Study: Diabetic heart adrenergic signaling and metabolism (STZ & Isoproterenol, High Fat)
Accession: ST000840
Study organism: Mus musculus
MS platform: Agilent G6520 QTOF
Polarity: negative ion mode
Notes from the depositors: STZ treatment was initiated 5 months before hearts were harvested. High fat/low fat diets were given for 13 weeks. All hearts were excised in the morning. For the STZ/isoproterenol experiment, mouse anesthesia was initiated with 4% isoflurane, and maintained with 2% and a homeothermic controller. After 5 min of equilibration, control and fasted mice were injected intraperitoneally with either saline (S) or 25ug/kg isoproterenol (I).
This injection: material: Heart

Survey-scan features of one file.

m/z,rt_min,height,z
233.001,0.72,1.6e3,-
285.100,0.75,1.6e3,-
233.004,1.23,1.6e3,-
146.028,1.25,1.3e3,-
247.044,1.43,1.6e3,-
289.059,1.48,1.4e3,-
271.101,1.48,1.4e3,-
391.290,1.51,3.1e3,-
599.530,1.60,1.7e3,1
122.969,1.63,5.4e3,-
388.136,1.65,2.5e3,-
501.258,1.65,1.5e3,-
502.251,1.65,1.4e3,-
402.143,1.65,1.4e3,-
339.035,1.66,2.1e3,-
233.003,1.66,1.5e3,-
503.272,1.66,1.5e3,-
275.109,1.66,1.4e3,-
345.092,1.68,5.7e3,1
274.054,1.68,4.3e3,1
233.047,1.68,1.8e3,-
331.105,1.68,1.7e3,-
329.096,1.68,1.6e3,-
486.251,1.68,1.4e3,-
407.280,1.68,1.3e3,-
247.044,1.69,5.4e3,1
325.024,1.69,4.4e3,1
116.968,1.69,1.9e3,-
472.250,1.69,1.6e3,-
389.126,1.69,1.5e3,-
316.066,1.69,1.3e3,-
390.135,1.69,1.3e3,-
232.925,1.71,4.6e3,1
487.282,1.71,2.4e3,-
470.257,1.71,2.3e3,-
461.269,1.71,1.5e3,-
513.291,1.71,1.5e3,-
180.928,1.71,1.4e3,-
286.912,1.73,1.6e3,-
246.900,1.74,1.4e3,-
